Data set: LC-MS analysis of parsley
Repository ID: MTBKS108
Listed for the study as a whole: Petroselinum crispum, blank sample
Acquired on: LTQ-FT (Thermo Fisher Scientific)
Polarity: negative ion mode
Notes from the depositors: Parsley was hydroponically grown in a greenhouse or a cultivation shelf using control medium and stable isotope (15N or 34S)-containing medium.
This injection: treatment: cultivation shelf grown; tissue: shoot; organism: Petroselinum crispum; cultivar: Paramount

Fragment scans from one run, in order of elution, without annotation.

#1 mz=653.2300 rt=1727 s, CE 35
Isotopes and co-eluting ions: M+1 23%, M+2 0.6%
{225.0544, 12%}
{289.1366, 4%}
{293.0666, 7%}
{343.1436, 5%}
{358.2577, 16%}
{361.1793, 35%}
{376.2796, 100%}
{390.3245, 7%}
{461.3015, 4%}
{485.7285, 5%}
{486.3419, 73%}
{493.2061, 4%}
{504.2446, 92%}
{505.2571, 7%}
{569.2216, 10%}
{611.7432, 10%}
{612.3620, 92%}
{638.4000, 11%}

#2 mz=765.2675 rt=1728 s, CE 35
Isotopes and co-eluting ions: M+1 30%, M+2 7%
{315.0665, 13%}
{419.3093, 19%}
{423.0731, 21%}
{471.0965, 83%}
{483.0062, 13%}
{486.3115, 17%}
{576.3241, 15%}
{609.3845, 51%}
{679.2524, 14%}
{681.0994, 15%}
{687.5469, 38%}
{693.1841, 12%}
{703.0959, 21%}
{713.4062, 15%}
{720.9077, 100%}
{721.6027, 29%}
{734.9977, 22%}
{747.2067, 21%}

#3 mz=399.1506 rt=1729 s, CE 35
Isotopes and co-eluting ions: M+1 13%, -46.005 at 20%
{353.1961, 100%}

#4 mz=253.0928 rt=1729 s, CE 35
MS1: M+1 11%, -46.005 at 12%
{166.8949, 5%}
{193.0256, 13%}
{207.0610, 100%}
{235.1307, 24%}

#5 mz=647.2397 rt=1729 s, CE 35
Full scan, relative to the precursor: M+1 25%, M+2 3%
{250.2384, 40%}
{353.6791, 59%}
{483.3638, 81%}
{487.2863, 10%}
{503.3968, 13%}
{506.4938, 98%}
{510.1030, 52%}
{527.3666, 16%}
{532.4479, 16%}
{538.4150, 100%}
{561.2662, 79%}
{562.4683, 50%}
{588.6321, 25%}
{596.4697, 44%}
{604.4365, 39%}
{630.3452, 18%}

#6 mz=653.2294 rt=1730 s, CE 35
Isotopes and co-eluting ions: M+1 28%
{225.0101, 13%}
{237.1959, 5%}
{292.9987, 3%}
{343.1531, 7%}
{358.2270, 8%}
{361.2274, 32%}
{376.1828, 92%}
{377.2117, 8%}
{430.2808, 4%}
{472.2404, 8%}
{474.1302, 11%}
{486.2846, 47%}
{504.3068, 100%}
{565.2763, 4%}
{569.3312, 14%}
{612.2493, 48%}
{637.2957, 10%}
{638.3023, 5%}

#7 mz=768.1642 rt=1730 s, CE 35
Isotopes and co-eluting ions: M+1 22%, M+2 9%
{407.1772, 5%}
{429.3007, 3%}
{518.2259, 4%}
{536.2076, 4%}
{573.3004, 7%}
{587.2822, 4%}
{605.2891, 17%}
{621.1774, 4%}
{639.2199, 32%}
{672.3033, 8%}
{684.3761, 10%}
{690.2455, 9%}
{698.2554, 4%}
{702.2967, 11%}
{716.2516, 39%}
{732.3271, 7%}
{734.2731, 63%}
{750.2172, 100%}

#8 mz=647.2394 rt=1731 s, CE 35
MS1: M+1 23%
{248.8931, 34%}
{292.9918, 28%}
{335.2003, 2%}
{341.2078, 2%}
{353.2939, 100%}
{378.7811, 2%}
{470.5410, 2%}
{482.2138, 12%}
{526.2957, 2%}
{560.5106, 2%}
{586.1241, 5%}
{587.1174, 5%}
{595.2780, 2%}
{603.3452, 8%}
{626.7444, 4%}
{628.1392, 5%}
{629.2186, 7%}

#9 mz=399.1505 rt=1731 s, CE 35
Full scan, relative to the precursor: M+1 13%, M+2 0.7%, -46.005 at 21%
{353.2040, 100%}

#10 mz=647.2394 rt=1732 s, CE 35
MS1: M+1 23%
{244.8834, 8%}
{294.0464, 15%}
{354.3131, 35%}
{371.0081, 8%}
{439.3510, 23%}
{483.6825, 22%}
{516.7281, 27%}
{519.5374, 24%}
{526.9790, 14%}
{558.4022, 17%}
{562.1160, 70%}
{586.4539, 36%}
{604.2446, 100%}
{612.3999, 15%}
{614.2703, 19%}
{628.2134, 12%}
{630.6224, 9%}
{639.0367, 41%}

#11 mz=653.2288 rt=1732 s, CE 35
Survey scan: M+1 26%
{225.2503, 12%}
{248.9660, 25%}
{358.0518, 10%}
{361.2786, 73%}
{376.1642, 100%}
{377.3130, 5%}
{429.9371, 17%}
{431.2178, 10%}
{486.1261, 15%}
{492.2024, 8%}
{504.1982, 74%}
{505.1154, 18%}
{513.4150, 8%}
{603.2934, 8%}
{609.3398, 13%}
{612.2514, 56%}
{613.1617, 13%}
{637.4933, 16%}

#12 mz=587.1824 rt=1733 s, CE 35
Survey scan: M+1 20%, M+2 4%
{248.9458, 100%}
{292.2101, 13%}
{293.0058, 11%}
{295.0775, 10%}
{351.0846, 64%}
{372.9758, 9%}
{381.3723, 12%}
{393.4596, 15%}
{409.6599, 14%}
{411.2795, 24%}
{471.1023, 13%}
{483.4326, 9%}
{505.3076, 20%}
{539.4642, 22%}
{541.0452, 66%}
{543.2623, 41%}
{553.7250, 13%}
{567.0873, 17%}

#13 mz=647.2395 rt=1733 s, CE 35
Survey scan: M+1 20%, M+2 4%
{220.9367, 6%}
{248.9991, 39%}
{309.3484, 3%}
{341.0700, 6%}
{349.0626, 3%}
{353.2081, 100%}
{373.3373, 7%}
{383.1829, 3%}
{430.2566, 4%}
{482.2577, 4%}
{511.2006, 2%}
{557.5909, 2%}
{560.4269, 4%}
{603.2603, 3%}
{611.3261, 6%}
{627.1635, 5%}
{628.6718, 4%}
{629.3422, 6%}

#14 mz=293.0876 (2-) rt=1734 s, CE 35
{119.1455, 20%}
{131.1093, 18%}
{136.8000, 23%}
{138.0102, 100%}
{147.0124, 15%}
{161.0284, 27%}
{171.1034, 32%}
{173.2241, 15%}
{174.9548, 31%}
{184.0078, 15%}
{191.1040, 13%}
{200.7828, 18%}
{231.0267, 30%}
{233.2196, 23%}
{247.2249, 61%}
{248.1981, 16%}
{249.0898, 16%}
{275.1992, 58%}

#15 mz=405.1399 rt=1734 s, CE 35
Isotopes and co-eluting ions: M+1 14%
{178.9744, 2%}
{197.0747, 3%}
{240.7604, 2%}
{243.0720, 3%}
{251.0727, 4%}
{271.2392, 2%}
{345.1183, 13%}
{359.2267, 100%}
{387.0115, 3%}

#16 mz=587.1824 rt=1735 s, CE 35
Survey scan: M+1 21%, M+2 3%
{249.0019, 51%}
{292.8147, 54%}
{311.2303, 10%}
{330.1199, 21%}
{343.2012, 14%}
{351.3599, 28%}
{356.1896, 11%}
{379.3068, 29%}
{411.4697, 49%}
{419.4468, 18%}
{441.1686, 35%}
{452.1086, 13%}
{471.4625, 16%}
{527.2942, 66%}
{538.9593, 10%}
{541.2668, 100%}
{568.8884, 39%}
{569.6303, 100%}

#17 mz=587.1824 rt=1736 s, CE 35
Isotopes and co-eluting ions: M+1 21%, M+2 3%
{228.1674, 19%}
{250.1588, 78%}
{262.1872, 24%}
{293.1822, 91%}
{374.3041, 25%}
{379.4060, 39%}
{400.3124, 46%}
{412.3680, 40%}
{450.2237, 41%}
{454.5117, 35%}
{471.5572, 100%}
{498.5328, 31%}
{501.1246, 19%}
{528.3005, 50%}
{542.0874, 25%}
{543.3846, 56%}
{569.4679, 81%}
{570.4348, 83%}

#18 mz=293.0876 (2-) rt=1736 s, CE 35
{99.0019, 13%}
{123.0766, 12%}
{124.7775, 11%}
{128.1198, 6%}
{138.0205, 74%}
{143.3661, 7%}
{148.9623, 11%}
{156.1370, 11%}
{163.4932, 13%}
{182.2426, 12%}
{184.0201, 31%}
{187.0310, 10%}
{189.2850, 11%}
{205.2141, 18%}
{231.0509, 15%}
{233.1192, 14%}
{248.9516, 59%}
{275.1446, 100%}

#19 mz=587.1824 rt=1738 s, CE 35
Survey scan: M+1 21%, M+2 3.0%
{207.2442, 7%}
{216.2333, 6%}
{248.9039, 67%}
{273.0936, 8%}
{279.2943, 16%}
{291.2195, 7%}
{332.0471, 11%}
{337.3051, 8%}
{351.2148, 100%}
{379.2426, 6%}
{411.2635, 20%}
{439.3798, 7%}
{458.5372, 10%}
{463.2339, 5%}
{471.5385, 20%}
{541.3900, 20%}
{543.2920, 23%}
{569.2871, 27%}

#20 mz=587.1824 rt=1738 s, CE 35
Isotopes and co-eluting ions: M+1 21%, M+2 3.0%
{207.0762, 26%}
{249.0008, 27%}
{252.2556, 22%}
{286.9848, 36%}
{407.2195, 23%}
{411.4939, 30%}
{423.3506, 73%}
{455.2323, 31%}
{459.0927, 21%}
{480.3186, 27%}
{498.3275, 18%}
{515.8241, 33%}
{517.4035, 19%}
{539.5189, 46%}
{540.5534, 74%}
{544.5439, 20%}
{568.9414, 100%}
{570.1329, 58%}

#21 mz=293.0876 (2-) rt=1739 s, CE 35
{130.7692, 7%}
{138.0086, 62%}
{155.9765, 10%}
{161.2768, 10%}
{177.9285, 10%}
{182.2307, 9%}
{183.9477, 26%}
{191.1247, 7%}
{192.9649, 8%}
{213.4525, 6%}
{231.1285, 16%}
{231.9970, 5%}
{233.2263, 14%}
{248.7228, 96%}
{251.1335, 5%}
{256.7537, 6%}
{265.1168, 7%}
{275.3218, 100%}

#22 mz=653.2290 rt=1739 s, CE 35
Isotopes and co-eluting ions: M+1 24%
{249.1125, 30%}
{299.0611, 13%}
{348.8062, 16%}
{353.2430, 46%}
{359.3168, 45%}
{448.3143, 32%}
{477.5204, 9%}
{481.0226, 29%}
{498.4185, 13%}
{515.1844, 23%}
{536.7850, 32%}
{538.0678, 19%}
{563.5866, 23%}
{567.0396, 100%}
{567.7822, 12%}
{609.2798, 49%}
{633.2201, 29%}
{635.3001, 25%}

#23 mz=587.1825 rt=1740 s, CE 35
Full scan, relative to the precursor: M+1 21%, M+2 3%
{193.1619, 24%}
{193.9805, 19%}
{250.2148, 19%}
{259.2693, 39%}
{269.7323, 13%}
{277.0144, 22%}
{292.8217, 51%}
{350.9547, 100%}
{352.0118, 20%}
{441.3626, 17%}
{472.4765, 26%}
{475.9907, 88%}
{502.3738, 25%}
{511.3018, 12%}
{540.4695, 35%}
{545.0201, 32%}
{570.3043, 19%}

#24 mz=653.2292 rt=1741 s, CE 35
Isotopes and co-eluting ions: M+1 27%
{190.1489, 18%}
{255.0858, 23%}
{279.3296, 13%}
{306.1425, 15%}
{316.3668, 44%}
{353.0219, 100%}
{356.3718, 11%}
{375.1185, 12%}
{391.3027, 36%}
{461.2180, 65%}
{488.0056, 58%}
{514.5756, 23%}
{564.7429, 22%}
{565.4875, 21%}
{567.4552, 94%}
{609.2014, 13%}
{619.0471, 17%}
{635.6016, 77%}

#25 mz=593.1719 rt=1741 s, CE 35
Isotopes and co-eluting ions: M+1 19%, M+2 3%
{248.9276, 26%}
{263.1589, 7%}
{293.0369, 39%}
{299.2054, 8%}
{314.8734, 9%}
{335.2585, 5%}
{362.8894, 7%}
{392.9809, 8%}
{395.2207, 11%}
{413.3270, 100%}
{419.3593, 10%}
{429.3867, 13%}
{431.4010, 11%}
{531.1412, 6%}
{547.2443, 10%}
{575.1714, 39%}
{575.8386, 11%}

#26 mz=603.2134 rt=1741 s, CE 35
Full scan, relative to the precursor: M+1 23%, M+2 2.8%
{248.9148, 4%}
{309.2475, 100%}
{335.0571, 2%}
{337.2568, 2%}
{346.9755, 4%}
{349.1439, 7%}
{423.3451, 5%}
{446.4113, 2%}
{481.4103, 8%}
{483.8898, 10%}
{515.0845, 3%}
{542.7085, 5%}
{558.4534, 5%}
{585.3311, 5%}

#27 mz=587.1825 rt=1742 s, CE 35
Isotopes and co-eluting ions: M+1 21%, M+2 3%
{236.8521, 4%}
{248.8599, 17%}
{250.8202, 4%}
{292.1841, 6%}
{292.8203, 7%}
{294.8586, 10%}
{381.0687, 3%}
{397.3701, 7%}
{443.1844, 5%}
{457.1836, 5%}
{474.1498, 5%}
{491.2116, 13%}
{501.2206, 4%}
{527.3325, 4%}
{528.4047, 7%}
{545.3351, 5%}
{553.1907, 14%}
{571.2831, 100%}

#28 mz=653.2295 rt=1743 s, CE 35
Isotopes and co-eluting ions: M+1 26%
{196.9074, 5%}
{248.9653, 10%}
{253.9954, 9%}
{259.1792, 5%}
{292.9030, 13%}
{353.1510, 100%}
{360.9941, 12%}
{437.2842, 14%}
{567.2797, 79%}
{573.1425, 19%}
{574.9956, 6%}
{590.9601, 17%}
{623.5682, 35%}
{635.3453, 30%}

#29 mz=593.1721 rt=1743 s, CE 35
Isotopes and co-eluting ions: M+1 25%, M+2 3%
{207.1357, 23%}
{248.9779, 100%}
{291.8192, 11%}
{293.0131, 84%}
{299.0744, 85%}
{305.2674, 18%}
{348.0234, 15%}
{363.3215, 9%}
{383.2067, 11%}
{401.2953, 10%}
{413.3051, 15%}
{431.4780, 14%}
{433.3565, 15%}
{488.5684, 40%}
{514.4838, 10%}
{547.2336, 22%}
{548.7784, 51%}
{575.3304, 80%}

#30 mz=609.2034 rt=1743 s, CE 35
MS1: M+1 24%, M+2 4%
{271.0722, 66%}
{315.0877, 85%}
{331.2022, 7%}
{397.4220, 8%}
{422.1364, 28%}
{447.3130, 100%}
{480.4100, 10%}
{489.3081, 71%}
{515.1535, 5%}
{519.4461, 9%}
{520.9946, 25%}
{564.6451, 35%}
{590.4143, 19%}
{591.1966, 18%}

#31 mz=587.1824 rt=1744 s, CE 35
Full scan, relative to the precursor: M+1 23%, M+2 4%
{207.8792, 10%}
{248.7326, 11%}
{249.8374, 7%}
{250.9250, 16%}
{294.8197, 10%}
{310.1599, 27%}
{331.3470, 5%}
{364.2014, 6%}
{391.1118, 4%}
{397.2599, 8%}
{408.1414, 4%}
{429.3286, 4%}
{460.4286, 9%}
{540.4051, 5%}
{543.2143, 13%}
{545.2438, 6%}
{570.7363, 18%}
{571.3920, 100%}

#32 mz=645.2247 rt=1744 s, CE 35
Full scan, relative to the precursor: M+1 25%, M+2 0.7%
{309.0089, 40%}
{337.8899, 23%}
{368.9207, 25%}
{425.4658, 100%}
{453.3189, 95%}
{470.9815, 24%}
{507.1636, 39%}
{530.5103, 19%}
{600.7857, 72%}
{627.6037, 57%}

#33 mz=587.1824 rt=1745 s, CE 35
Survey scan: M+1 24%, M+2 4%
{248.9417, 22%}
{250.0393, 18%}
{250.9524, 12%}
{293.6865, 6%}
{294.9464, 16%}
{351.0632, 6%}
{352.0450, 8%}
{353.2938, 7%}
{384.1085, 5%}
{453.9778, 12%}
{498.9060, 15%}
{502.4604, 9%}
{528.3498, 5%}
{539.6304, 13%}
{542.8232, 5%}
{545.3103, 6%}
{553.2264, 10%}
{571.2503, 100%}

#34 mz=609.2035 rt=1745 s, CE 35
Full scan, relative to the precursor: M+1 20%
{331.2178, 24%}
{337.1104, 87%}
{356.9205, 14%}
{403.4355, 45%}
{422.2539, 64%}
{476.2955, 59%}
{477.0376, 31%}
{517.0825, 24%}
{521.2938, 100%}
{530.2980, 31%}
{564.9876, 21%}
{579.3024, 18%}
{591.0991, 33%}

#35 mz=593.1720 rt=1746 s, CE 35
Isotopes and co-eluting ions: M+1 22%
{206.9475, 8%}
{232.0584, 7%}
{249.0745, 98%}
{253.0807, 7%}
{292.1214, 6%}
{292.8589, 100%}
{299.1268, 78%}
{405.3400, 14%}
{413.3251, 23%}
{427.4737, 7%}
{431.2451, 18%}
{434.3697, 13%}
{478.2644, 6%}
{520.1703, 8%}
{548.1301, 53%}
{549.1385, 44%}
{574.5222, 8%}
{575.2245, 26%}

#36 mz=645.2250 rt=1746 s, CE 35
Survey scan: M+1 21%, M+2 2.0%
{397.1882, 21%}
{465.2061, 24%}
{469.4321, 63%}
{513.0731, 79%}
{540.7891, 24%}
{585.3495, 66%}
{601.2420, 32%}
{625.5403, 69%}
{626.9210, 100%}

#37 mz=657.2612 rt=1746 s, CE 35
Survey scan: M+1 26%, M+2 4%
{248.9164, 16%}
{271.0860, 15%}
{292.7029, 13%}
{363.0656, 100%}
{377.0486, 26%}
{387.4413, 8%}
{405.2211, 18%}
{437.4103, 98%}
{563.0845, 23%}
{571.2245, 33%}
{594.2131, 38%}
{611.8398, 24%}
{612.9014, 86%}
{614.1970, 13%}
{639.3660, 11%}

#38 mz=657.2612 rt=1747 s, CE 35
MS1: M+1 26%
{248.9812, 35%}
{341.0902, 11%}
{363.1605, 100%}
{374.2776, 8%}
{377.0667, 10%}
{378.2496, 3%}
{381.1743, 7%}
{429.5271, 14%}
{437.4792, 7%}
{477.1091, 27%}
{505.3228, 9%}
{506.3139, 4%}
{557.1926, 12%}
{568.5701, 5%}
{571.0477, 7%}
{573.4001, 15%}
{597.4431, 6%}
{613.0132, 17%}

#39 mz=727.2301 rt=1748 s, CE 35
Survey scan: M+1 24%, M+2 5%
{301.1904, 2%}
{433.2311, 100%}
{623.2157, 4%}
{709.2548, 27%}

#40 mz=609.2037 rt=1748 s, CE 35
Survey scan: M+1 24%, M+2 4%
{211.1265, 5%}
{229.2556, 6%}
{287.1206, 10%}
{314.8915, 6%}
{329.1431, 3%}
{429.3589, 8%}
{475.0530, 11%}
{478.7971, 9%}
{479.7953, 11%}
{489.2226, 6%}
{518.2064, 3%}
{521.0368, 100%}
{523.1946, 24%}
{532.5029, 24%}
{537.5648, 4%}
{564.9644, 40%}
{591.5391, 12%}

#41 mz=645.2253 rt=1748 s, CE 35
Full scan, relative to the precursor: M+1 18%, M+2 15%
{189.1276, 28%}
{351.2217, 100%}
{397.2513, 29%}
{437.2495, 13%}
{469.4212, 28%}
{481.4403, 15%}
{483.3585, 43%}
{511.1722, 64%}
{529.2507, 17%}
{554.9744, 21%}
{558.9958, 49%}
{583.7614, 12%}
{585.0239, 44%}
{601.2603, 69%}
{626.4353, 23%}
{627.1791, 55%}

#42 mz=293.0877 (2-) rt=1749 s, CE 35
{86.9009, 3%}
{96.8754, 5%}
{137.0876, 12%}
{155.0462, 8%}
{157.2886, 3%}
{159.4313, 4%}
{161.1782, 9%}
{187.1202, 10%}
{193.3486, 7%}
{203.2495, 18%}
{225.2498, 8%}
{234.2344, 13%}
{235.0201, 6%}
{249.0936, 100%}
{251.3043, 18%}
{273.4913, 6%}
{275.2218, 10%}
{276.9698, 19%}

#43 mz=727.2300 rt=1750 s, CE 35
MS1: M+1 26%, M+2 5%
{387.1289, 2%}
{405.0575, 2%}
{432.2762, 8%}
{433.2119, 100%}
{623.2217, 6%}
{709.1964, 37%}

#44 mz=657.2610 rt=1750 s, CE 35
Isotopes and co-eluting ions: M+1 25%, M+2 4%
{225.0201, 6%}
{323.2870, 19%}
{363.3538, 18%}
{364.1992, 100%}
{466.4225, 16%}
{480.3829, 12%}
{496.2723, 53%}
{499.1989, 10%}
{527.4713, 17%}
{532.5954, 26%}
{542.4099, 7%}
{566.9816, 15%}
{572.4761, 40%}
{604.2875, 8%}
{613.7033, 18%}
{614.5360, 19%}
{628.5057, 59%}
{640.3481, 71%}

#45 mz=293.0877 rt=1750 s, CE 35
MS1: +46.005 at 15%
{100.9025, 11%}
{133.1751, 8%}
{137.0148, 25%}
{137.8816, 37%}
{159.0005, 9%}
{160.9683, 10%}
{188.9372, 10%}
{193.8333, 25%}
{195.0060, 11%}
{197.0885, 9%}
{205.1412, 9%}
{210.2657, 15%}
{211.0376, 8%}
{231.1709, 11%}
{239.0192, 11%}
{246.9520, 19%}
{249.1239, 31%}
{251.1855, 100%}

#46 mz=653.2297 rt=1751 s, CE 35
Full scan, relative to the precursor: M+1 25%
{225.1230, 19%}
{299.0394, 51%}
{337.1241, 86%}
{374.1830, 39%}
{422.2634, 95%}
{467.1157, 35%}
{490.2306, 77%}
{495.4653, 19%}
{504.0303, 27%}
{538.4767, 24%}
{539.6663, 56%}
{550.4963, 35%}
{568.1083, 100%}
{570.4645, 52%}
{610.2266, 20%}
{611.1975, 58%}
{612.3296, 22%}
{636.2920, 91%}

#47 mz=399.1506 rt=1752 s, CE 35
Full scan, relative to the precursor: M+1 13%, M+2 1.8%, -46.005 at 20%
{353.2083, 100%}

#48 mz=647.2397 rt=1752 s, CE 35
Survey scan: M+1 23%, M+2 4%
{199.8773, 18%}
{249.8053, 31%}
{293.0147, 27%}
{353.3171, 100%}
{374.3142, 17%}
{384.1802, 26%}
{405.4159, 19%}
{407.4052, 68%}
{519.2725, 86%}
{555.2059, 37%}
{561.4621, 44%}
{586.3681, 22%}
{588.6209, 12%}
{602.2667, 66%}
{604.1960, 73%}
{630.3276, 35%}

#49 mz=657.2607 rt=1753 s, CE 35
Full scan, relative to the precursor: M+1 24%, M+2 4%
{194.0379, 21%}
{210.2404, 33%}
{249.0500, 22%}
{363.2355, 29%}
{364.2902, 100%}
{409.2936, 30%}
{411.4739, 13%}
{466.6710, 25%}
{496.3583, 17%}
{512.3318, 24%}
{537.2952, 99%}
{540.2703, 21%}
{572.0554, 29%}
{613.3585, 27%}
{614.1570, 54%}
{615.9910, 13%}
{628.6217, 12%}
{640.3882, 27%}

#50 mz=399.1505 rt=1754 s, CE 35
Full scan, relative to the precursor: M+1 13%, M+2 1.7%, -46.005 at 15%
{353.2049, 100%}

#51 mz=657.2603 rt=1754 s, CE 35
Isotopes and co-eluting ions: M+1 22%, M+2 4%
{220.2247, 11%}
{227.2500, 6%}
{350.1013, 15%}
{361.2475, 21%}
{363.1434, 70%}
{364.2908, 100%}
{435.3955, 16%}
{466.2507, 27%}
{491.3506, 7%}
{496.2000, 7%}
{525.6115, 7%}
{542.3189, 26%}
{553.3665, 6%}
{566.0856, 8%}
{614.0515, 25%}
{622.4743, 18%}
{623.7940, 7%}
{628.4370, 14%}

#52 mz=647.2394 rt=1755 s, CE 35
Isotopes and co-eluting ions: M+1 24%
{226.1606, 11%}
{249.8679, 29%}
{270.1062, 14%}
{341.3237, 17%}
{347.7593, 24%}
{354.1759, 70%}
{390.0922, 17%}
{412.1674, 25%}
{472.7054, 29%}
{484.4178, 23%}
{486.2079, 39%}
{488.1597, 29%}
{519.4633, 40%}
{546.4009, 38%}
{558.3720, 19%}
{628.1750, 23%}
{630.2348, 100%}
{631.2044, 17%}

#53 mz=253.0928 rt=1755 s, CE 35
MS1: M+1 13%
{173.0122, 6%}
{191.1825, 11%}
{207.0955, 100%}
{209.0956, 17%}
{225.1738, 3%}
{234.1408, 2%}
{234.9944, 5%}

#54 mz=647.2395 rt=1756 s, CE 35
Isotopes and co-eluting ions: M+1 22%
{182.0532, 4%}
{207.0385, 7%}
{221.0948, 3%}
{231.0999, 6%}
{248.9502, 30%}
{290.8927, 2%}
{292.9429, 27%}
{335.0023, 5%}
{353.1709, 100%}
{470.1177, 2%}
{526.4728, 3%}
{554.9453, 5%}
{561.3368, 4%}
{563.2875, 3%}
{586.1464, 2%}
{603.3361, 10%}
{629.4786, 6%}

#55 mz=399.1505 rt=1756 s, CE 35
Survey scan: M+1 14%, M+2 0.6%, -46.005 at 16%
{353.1922, 100%}

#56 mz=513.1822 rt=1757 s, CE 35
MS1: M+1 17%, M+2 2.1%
{189.1244, 21%}
{231.0153, 2%}
{261.0341, 7%}
{291.1041, 26%}
{341.2458, 3%}
{351.1404, 100%}

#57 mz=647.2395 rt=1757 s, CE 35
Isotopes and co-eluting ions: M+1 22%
{207.1666, 46%}
{222.2078, 29%}
{248.9657, 40%}
{249.9926, 45%}
{354.0315, 91%}
{404.3695, 88%}
{406.3541, 32%}
{468.3104, 33%}
{487.1231, 56%}
{493.0868, 41%}
{506.3846, 81%}
{513.5444, 49%}
{519.6315, 100%}
{526.1411, 34%}
{562.3563, 49%}
{604.1950, 58%}
{618.5051, 66%}
{630.0446, 83%}

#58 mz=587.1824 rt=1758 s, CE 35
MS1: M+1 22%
{207.0550, 35%}
{248.8796, 100%}
{273.1651, 34%}
{305.1326, 44%}
{351.0961, 74%}
{370.8815, 91%}
{387.2864, 39%}
{413.4653, 46%}
{425.4874, 27%}
{466.8262, 33%}
{472.4534, 39%}
{501.0827, 55%}
{508.8828, 38%}
{525.2816, 40%}
{541.1693, 27%}
{543.1034, 76%}
{553.4297, 41%}
{569.6271, 73%}

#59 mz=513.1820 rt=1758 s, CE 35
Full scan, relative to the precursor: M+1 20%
{170.9469, 2%}
{189.1210, 22%}
{231.1403, 5%}
{260.9849, 6%}
{291.1224, 31%}
{341.2426, 2%}
{351.1523, 100%}

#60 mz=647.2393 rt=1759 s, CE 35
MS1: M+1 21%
{248.9665, 28%}
{292.7731, 50%}
{335.1279, 9%}
{353.2611, 100%}
{358.0918, 5%}
{437.2783, 14%}
{483.0273, 14%}
{517.2477, 6%}
{518.5020, 6%}
{520.2060, 4%}
{526.2801, 27%}
{541.0773, 6%}
{551.4127, 7%}
{557.3492, 5%}
{585.2988, 27%}
{603.3392, 8%}
{604.0149, 5%}
{627.3580, 6%}
